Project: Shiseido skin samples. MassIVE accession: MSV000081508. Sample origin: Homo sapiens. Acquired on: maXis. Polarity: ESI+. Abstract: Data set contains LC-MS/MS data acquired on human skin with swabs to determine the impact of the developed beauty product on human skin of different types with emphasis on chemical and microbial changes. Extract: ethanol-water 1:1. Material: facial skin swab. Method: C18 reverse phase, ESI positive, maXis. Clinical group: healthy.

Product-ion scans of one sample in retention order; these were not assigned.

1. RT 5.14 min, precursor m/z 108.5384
- high (>33%): 79.016 / 89.965 / 91.022

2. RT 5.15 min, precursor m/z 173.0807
- high (>33%): 173.080
- mid (8-33%): 133.981 / 138.966 / 142.989 / 162.048
- low (<8%): 137.939 / 148.047

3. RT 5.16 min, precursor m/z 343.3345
- high (>33%): 268.263 / 343.334
- mid (8-33%): 255.830 / 269.270 / 294.869
- low (<8%): 109.065 / 157.084 / 214.909 / 228.207 / 240.951 / 247.085 / 252.890 / 289.882 / 301.083 / 306.053 / 314.846 / 320.885 / 332.401

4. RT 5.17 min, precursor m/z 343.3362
- high (>33%): 268.265
- mid (8-33%): 123.120 / 156.080 / 242.161 / 256.877 / 266.864 / 267.860 / 269.267 / 273.079 / 279.233 / 288.909 / 290.902 / 323.171 / 324.006 / 333.016
- low (<8%): 252.985 / 285.179 / 308.901

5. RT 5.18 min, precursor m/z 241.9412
- high (>33%): 175.937 / 188.979 / 194.905 / 196.914 / 202.947 / 211.973 / 232.937
- mid (8-33%): 186.118 / 213.265 / 240.167

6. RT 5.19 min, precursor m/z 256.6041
- high (>33%): 236.088 / 245.097 / 254.099
- mid (8-33%): 107.087 / 112.991 / 135.083 / 146.995 / 147.039 / 148.048 / 165.050 / 169.053 / 216.942 / 227.084 / 227.163 / 228.103 / 245.247 / 252.103 / 254.126

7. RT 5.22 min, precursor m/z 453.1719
- high (>33%): 112.989 / 141.088 / 182.086 / 193.950 / 214.920 / 221.072 / 263.077 / 291.848 / 311.142 / 314.827 / 322.354 / 366.888 / 390.857 / 409.491 / 429.330 / 438.836 / 450.294 / 453.171

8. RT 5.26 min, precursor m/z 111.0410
- high (>33%): 79.022 / 97.032
- mid (8-33%): 87.002

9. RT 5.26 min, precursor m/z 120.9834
- high (>33%): 84.960 / 102.971 / 120.983

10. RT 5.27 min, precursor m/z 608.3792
- high (>33%): 608.377
- mid (8-33%): 117.090 / 165.099 / 605.877
- low (<8%): 89.060 / 143.085 / 177.128 / 284.896 / 326.012 / 398.862 / 441.106 / 446.754 / 472.782 / 515.789 / 520.744 / 577.305 / 606.367 / 606.392

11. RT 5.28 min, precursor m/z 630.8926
- high (>33%): 630.893
- mid (8-33%): 126.947 / 177.113 / 221.140 / 327.829 / 334.844 / 358.375 / 375.193 / 398.854 / 415.353 / 428.840 / 469.292 / 489.352 / 508.315 / 549.752 / 620.244 / 627.377 / 627.905

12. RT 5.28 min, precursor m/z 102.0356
- high (>33%): 79.017 / 84.961 / 88.024 / 97.029
- mid (8-33%): 84.015

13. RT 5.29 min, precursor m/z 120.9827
- high (>33%): 84.959 / 88.024 / 102.972 / 120.983
- mid (8-33%): 84.981 / 97.026 / 100.033 / 103.975

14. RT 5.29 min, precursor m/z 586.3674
- high (>33%): 586.361
- mid (8-33%): 103.076
- low (<8%): 147.104 / 161.120 / 165.101 / 253.145 / 373.341 / 382.372 / 394.768 / 409.862 / 432.091 / 484.501 / 502.069 / 521.824 / 583.357 / 583.860 / 583.934 / 584.356

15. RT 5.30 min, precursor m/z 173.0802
- high (>33%): 173.079
- mid (8-33%): 106.963 / 133.977
- low (<8%): 125.968

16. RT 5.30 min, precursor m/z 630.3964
- high (>33%): 630.389
- mid (8-33%): 161.116 / 195.108 / 303.366 / 326.706 / 359.868 / 374.307 / 420.836 / 428.375 / 469.286 / 489.435 / 513.760 / 518.077 / 527.777 / 563.787 / 612.337 / 627.919 / 628.414

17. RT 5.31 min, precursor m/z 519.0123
- high (>33%): 103.075 / 281.162 / 392.214 / 498.492 / 498.994 / 501.809 / 507.499 / 516.499
- mid (8-33%): 95.014 / 196.135 / 205.143 / 245.153 / 342.916 / 395.272 / 452.767 / 480.314 / 481.440 / 511.016

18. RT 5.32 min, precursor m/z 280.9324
- high (>33%): 202.955 / 211.959 / 212.927 / 215.892 / 224.886 / 235.896 / 241.935 / 251.908 / 261.909 / 263.948 / 269.921 / 269.946
- mid (8-33%): 133.072 / 194.913 / 226.898 / 251.095 / 263.899 / 279.147

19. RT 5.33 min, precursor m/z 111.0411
- high (>33%): 79.022 / 81.521 / 90.526 / 98.516 / 99.533
- mid (8-33%): 74.978 / 100.108
- low (<8%): 87.756

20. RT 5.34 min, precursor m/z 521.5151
- high (>33%): 498.507 / 507.494 / 520.014
- mid (8-33%): 89.060 / 121.088 / 131.108 / 215.058 / 244.921 / 298.953 / 367.365 / 388.351 / 470.504 / 480.136 / 489.887 / 490.121 / 499.506 / 509.996 / 518.342

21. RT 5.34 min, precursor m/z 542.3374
- high (>33%): 542.335
- mid (8-33%): 103.076 / 117.092 / 125.096 / 149.122 / 193.165 / 218.970 / 297.190 / 333.351 / 369.174 / 438.334 / 439.179 / 466.335 / 486.851 / 539.835
- low (<8%): 128.080 / 393.325 / 394.218

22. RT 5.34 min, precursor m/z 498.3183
- high (>33%): 147.112 / 213.110 / 224.145 / 229.926 / 232.935 / 236.925 / 319.179 / 332.180 / 366.056 / 367.409 / 370.388 / 397.367 / 444.877 / 477.484 / 477.906 / 479.814 / 495.108 / 495.323

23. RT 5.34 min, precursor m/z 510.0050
- high (>33%): 498.491 / 507.490
- mid (8-33%): 89.060 / 103.076 / 144.099 / 167.021 / 210.007 / 318.343 / 329.880 / 368.884 / 395.483 / 410.289 / 417.326 / 460.224 / 477.535 / 480.299 / 484.564 / 498.605

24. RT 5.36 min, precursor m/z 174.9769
- high (>33%): 110.104 / 122.978 / 130.039 / 133.071 / 138.967 / 156.939 / 156.961 / 156.977 / 169.993
- mid (8-33%): 136.943

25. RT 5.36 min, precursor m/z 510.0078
- high (>33%): 103.075 / 133.084 / 507.269 / 507.492
- mid (8-33%): 267.180 / 292.940 / 344.825 / 373.868 / 374.813 / 396.779 / 409.204 / 414.414 / 419.812 / 428.834 / 453.278 / 453.868 / 482.873 / 498.498

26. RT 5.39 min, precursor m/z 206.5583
- high (>33%): 105.034
- mid (8-33%): 84.963 / 131.001 / 134.959 / 160.987 / 188.977 / 195.051 / 197.019
- low (<8%): 170.961 / 198.058

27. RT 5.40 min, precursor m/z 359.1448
- high (>33%): 190.956 / 341.130 / 359.142
- mid (8-33%): 154.933 / 172.945 / 305.109 / 323.117 / 342.135
- low (<8%): 136.923 / 198.910 / 262.923 / 271.919 / 273.915 / 296.902 / 343.132

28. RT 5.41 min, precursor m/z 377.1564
- high (>33%): 341.132 / 359.141 / 377.154
- mid (8-33%): 136.921 / 305.106 / 323.118 / 342.134 / 343.129 / 353.985 / 360.137 / 361.138
- low (<8%): 192.949 / 208.975 / 295.090 / 296.872 / 307.895 / 313.380 / 360.164

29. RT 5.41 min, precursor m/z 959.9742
- high (>33%): 896.624 / 959.961
- mid (8-33%): 153.093 / 303.211 / 368.870 / 411.332 / 470.203 / 473.022 / 490.764 / 605.427 / 624.264 / 730.739 / 740.476 / 778.716 / 788.321 / 790.966 / 828.302 / 874.189

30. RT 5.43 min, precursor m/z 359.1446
- high (>33%): 341.131 / 359.140
- mid (8-33%): 172.943 / 190.955 / 305.111 / 323.120 / 342.138
- low (<8%): 154.931 / 208.969 / 213.980 / 261.177 / 324.124

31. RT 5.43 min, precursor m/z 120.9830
- high (>33%): 84.960 / 120.984
- mid (8-33%): 102.971

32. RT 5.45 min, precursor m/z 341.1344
- high (>33%): 190.954 / 341.132
- mid (8-33%): 136.922 / 154.933 / 172.943 / 208.966
- low (<8%): 137.919 / 177.169 / 192.947 / 195.954 / 261.177 / 279.193 / 316.900 / 323.119 / 330.370 / 332.400 / 338.892 / 338.947

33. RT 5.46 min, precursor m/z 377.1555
- high (>33%): 341.128 / 359.143 / 377.153
- mid (8-33%): 190.957 / 211.137 / 221.929 / 259.141 / 260.917 / 297.250 / 321.833 / 327.881 / 337.661 / 338.903 / 342.137 / 360.142 / 361.244 / 366.877
- low (<8%): 279.051

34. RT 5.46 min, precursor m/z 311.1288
- high (>33%): 311.126
- mid (8-33%): 113.033 / 126.057 / 142.940 / 202.106 / 203.920 / 222.046 / 223.924 / 247.871 / 258.897 / 270.917 / 289.911 / 292.893 / 292.946 / 294.912 / 295.225 / 308.919 / 309.194

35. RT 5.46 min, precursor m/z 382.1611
- high (>33%): 172.941 / 341.127 / 359.145 / 377.163
- mid (8-33%): 190.955 / 196.959 / 226.044 / 243.163 / 245.126 / 305.111 / 324.118 / 344.884 / 348.832 / 359.200 / 359.391 / 361.058 / 366.872 / 375.147

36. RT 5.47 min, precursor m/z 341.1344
- high (>33%): 341.132
- mid (8-33%): 101.021 / 172.965 / 184.895 / 188.213 / 190.953 / 191.955 / 208.969 / 236.877 / 243.866 / 259.166 / 266.856 / 268.268 / 279.232 / 316.900 / 319.893 / 323.122 / 338.909

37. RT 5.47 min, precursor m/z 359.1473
- high (>33%): 341.130 / 359.144
- mid (8-33%): 154.934 / 172.945 / 190.952 / 216.937 / 245.126 / 262.919 / 263.916 / 272.886 / 305.111 / 311.973 / 314.199 / 321.171 / 341.342 / 342.134 / 343.122 / 357.211

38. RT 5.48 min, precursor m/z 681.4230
- high (>33%): 117.090 / 681.416
- mid (8-33%): 247.084 / 282.264 / 355.276 / 380.395 / 453.819 / 461.828 / 466.868 / 467.069 / 482.803 / 498.797 / 522.747 / 528.790 / 535.868 / 628.745 / 659.393 / 679.430

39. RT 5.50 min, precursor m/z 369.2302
- high (>33%): 369.225
- mid (8-33%): 193.957 / 267.849 / 306.908
- low (<8%): 166.927 / 189.044 / 207.009 / 235.120 / 251.079 / 254.870 / 284.860 / 289.085 / 297.153 / 332.859 / 353.317 / 358.884 / 360.400 / 366.898

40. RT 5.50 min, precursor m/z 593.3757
- high (>33%): 593.368
- mid (8-33%): 147.097 / 174.116 / 177.114 / 231.059 / 292.259 / 292.926 / 363.246 / 443.825 / 468.976 / 497.840 / 498.354 / 533.018 / 552.285 / 569.802 / 590.362 / 590.870 / 591.362

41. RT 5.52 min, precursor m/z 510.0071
- high (>33%): 484.141 / 498.492 / 499.465 / 507.502
- mid (8-33%): 229.081 / 272.890 / 281.113 / 339.964 / 381.761 / 394.782 / 396.160 / 410.290 / 424.913 / 451.502 / 452.806 / 454.926 / 487.435 / 508.017

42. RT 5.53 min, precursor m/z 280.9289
- high (>33%): 166.926 / 175.935 / 211.955 / 232.941 / 258.916 / 262.910
- mid (8-33%): 133.091 / 155.920 / 212.917 / 230.929 / 242.904 / 248.936 / 254.094 / 259.117 / 262.079 / 265.135 / 269.923 / 276.924

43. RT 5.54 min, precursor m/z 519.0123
- high (>33%): 317.209 / 444.251 / 479.151 / 498.499 / 507.494 / 516.496 / 517.308
- mid (8-33%): 117.094 / 189.111 / 191.132 / 246.143 / 272.886 / 286.139 / 341.217 / 355.208 / 461.308 / 507.656 / 516.999

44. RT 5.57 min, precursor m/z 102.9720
- high (>33%): 84.961 / 88.023 / 97.029
- mid (8-33%): 91.026 / 100.034
- low (<8%): 97.108

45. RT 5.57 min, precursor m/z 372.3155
- high (>33%): 372.310
- mid (8-33%): 144.109 / 237.065 / 263.078 / 263.264 / 312.853 / 320.182 / 349.908 / 363.680
- low (<8%): 209.979 / 285.141 / 299.861 / 311.192 / 324.285 / 326.109 / 343.240 / 355.222 / 370.302

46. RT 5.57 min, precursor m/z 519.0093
- high (>33%): 456.187 / 498.499 / 507.498 / 507.998 / 519.003
- mid (8-33%): 103.074 / 235.976 / 246.954 / 268.164 / 365.036 / 404.781 / 427.330 / 429.969 / 470.706 / 475.958 / 502.234 / 505.124 / 511.536

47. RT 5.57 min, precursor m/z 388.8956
- high (>33%): 316.849 / 332.869 / 366.863 / 368.879 / 369.878 / 370.880 / 386.889 / 388.893
- mid (8-33%): 256.898 / 275.852 / 288.895 / 314.861 / 316.887 / 328.940 / 333.319 / 352.875 / 361.359 / 371.876

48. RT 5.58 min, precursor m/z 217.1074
- high (>33%): 217.106
- mid (8-33%): 149.013 / 186.111
- low (<8%): 157.079 / 200.073 / 200.927

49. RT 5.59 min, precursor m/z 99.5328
- high (>33%): 88.025 / 91.028 / 97.030
- mid (8-33%): 79.018 / 89.021

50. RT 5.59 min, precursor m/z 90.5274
- high (>33%): 79.017 / 88.023

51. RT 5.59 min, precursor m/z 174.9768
- high (>33%): 174.976
- mid (8-33%): 116.005 / 130.040 / 138.963 / 153.963
- low (<8%): 168.949

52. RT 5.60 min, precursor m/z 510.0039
- high (>33%): 507.490
- mid (8-33%): 117.090 / 140.064 / 144.109 / 177.127 / 195.070 / 199.093 / 327.077 / 331.002 / 341.252 / 345.373 / 368.984 / 419.300 / 453.970 / 498.494 / 506.985 / 507.332 / 507.612

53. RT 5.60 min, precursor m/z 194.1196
- high (>33%): 89.058 / 133.082 / 137.982 / 145.955 / 174.972 / 176.981
- mid (8-33%): 156.969 / 167.068 / 168.964 / 177.971
- low (<8%): 175.959

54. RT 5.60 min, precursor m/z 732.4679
- high (>33%): 159.041 / 163.113 / 205.144 / 213.184 / 395.241 / 443.374 / 527.809 / 549.785 / 557.781 / 566.710 / 603.522 / 604.816 / 655.321 / 693.189 / 729.952 / 729.994 / 730.417 / 730.481

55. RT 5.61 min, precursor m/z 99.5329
- high (>33%): 88.023 / 97.027
- mid (8-33%): 79.021 / 80.993

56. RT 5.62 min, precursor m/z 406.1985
- high (>33%): 388.182 / 406.193
- mid (8-33%): 232.936 / 314.836 / 389.185
- low (<8%): 167.107 / 218.993 / 222.974 / 262.918 / 302.082 / 316.211 / 349.131 / 349.318 / 356.211 / 377.905 / 388.221 / 388.887 / 390.189

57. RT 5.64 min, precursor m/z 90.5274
- high (>33%): 88.024
- mid (8-33%): 79.016

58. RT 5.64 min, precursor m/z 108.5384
- high (>33%): 91.023 / 98.511 / 107.018

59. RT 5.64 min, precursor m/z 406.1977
- high (>33%): 388.184 / 388.893 / 406.194
- mid (8-33%): 214.930 / 223.930 / 232.930 / 235.872 / 241.941 / 282.865 / 290.894 / 316.854 / 324.177 / 333.173 / 336.875 / 352.193 / 366.703 / 377.464 / 403.238

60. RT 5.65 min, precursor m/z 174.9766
- high (>33%): 174.973
- mid (8-33%): 102.970 / 142.984 / 156.962 / 162.982
- low (<8%): 138.949

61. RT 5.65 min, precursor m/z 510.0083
- high (>33%): 229.918 / 319.952 / 339.977 / 368.210 / 369.326 / 414.790 / 415.507 / 433.939 / 438.871 / 454.928 / 462.821 / 476.850 / 479.150 / 493.847 / 498.487 / 498.602 / 507.499 / 508.003

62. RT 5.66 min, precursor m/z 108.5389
- high (>33%): 90.525 / 98.514
- mid (8-33%): 99.475

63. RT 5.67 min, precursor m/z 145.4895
- high (>33%): 124.973 / 133.981 / 134.979
- mid (8-33%): 105.007 / 115.992 / 116.968 / 136.968
- low (<8%): 135.925 / 138.004

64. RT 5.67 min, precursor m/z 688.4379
- high (>33%): 177.115 / 304.161 / 304.854 / 405.783 / 419.989 / 440.815 / 498.835 / 510.324 / 529.306 / 538.674 / 543.582 / 573.758 / 575.757 / 594.312 / 598.771 / 603.198 / 685.934 / 686.464

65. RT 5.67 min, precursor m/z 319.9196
- high (>33%): 215.928 / 223.928 / 232.933 / 241.944 / 260.912
- mid (8-33%): 193.952 / 226.897 / 230.928 / 259.119 / 269.094 / 269.922 / 271.119 / 272.879 / 281.083 / 290.958 / 292.917 / 318.167 / 318.311

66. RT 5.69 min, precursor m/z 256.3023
- high (>33%): 256.300
- mid (8-33%): 157.082
- low (<8%): 123.081 / 124.083 / 135.117 / 145.018 / 159.113 / 222.921 / 229.113 / 232.940 / 234.066 / 239.145 / 240.165

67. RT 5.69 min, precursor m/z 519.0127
- high (>33%): 184.073 / 507.497 / 508.491
- mid (8-33%): 308.013 / 321.927 / 346.874 / 376.002 / 382.358 / 393.482 / 403.897 / 414.935 / 486.115 / 492.268 / 498.495 / 498.604 / 508.207 / 511.745 / 516.499

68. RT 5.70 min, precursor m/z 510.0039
- high (>33%): 498.494 / 507.502
- mid (8-33%): 253.134 / 257.260 / 322.944 / 331.957 / 368.879 / 373.775 / 374.811 / 388.132 / 416.845 / 428.282 / 428.313 / 450.286 / 492.276 / 498.603 / 506.820 / 507.566

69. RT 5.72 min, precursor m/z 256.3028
- high (>33%): 256.302
- mid (8-33%): 194.911 / 236.928 / 239.178
- low (<8%): 107.086 / 120.980 / 121.103 / 133.087 / 159.978 / 193.821 / 201.909 / 232.881 / 236.953 / 238.960 / 251.026

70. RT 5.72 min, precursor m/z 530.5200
- high (>33%): 133.984 / 244.063 / 357.854 / 368.861 / 415.847 / 431.056 / 431.821 / 433.284 / 471.301 / 474.823 / 484.803 / 488.317 / 498.490 / 507.494 / 508.501 / 509.503 / 527.979 / 528.663

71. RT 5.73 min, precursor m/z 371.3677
- high (>33%): 296.294 / 371.365
- low (<8%): 297.302 / 360.376

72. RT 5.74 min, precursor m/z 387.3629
- high (>33%): 296.295
- mid (8-33%): 297.299
- low (<8%): 274.904 / 300.042 / 328.880 / 329.898 / 332.853 / 352.872 / 370.877

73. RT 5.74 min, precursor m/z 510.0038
- high (>33%): 388.183 / 422.174 / 427.171 / 442.486 / 474.836 / 492.867 / 498.497 / 498.531 / 507.489
- mid (8-33%): 183.140 / 295.873 / 301.164 / 386.894 / 463.814 / 468.116 / 481.076 / 490.828 / 498.988

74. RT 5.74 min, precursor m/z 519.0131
- high (>33%): 424.470 / 498.501 / 498.999 / 507.497 / 516.324 / 516.509
- mid (8-33%): 201.129 / 256.967 / 306.925 / 375.882 / 456.480 / 472.798 / 483.907 / 498.316 / 504.933 / 508.011 / 509.850 / 516.363
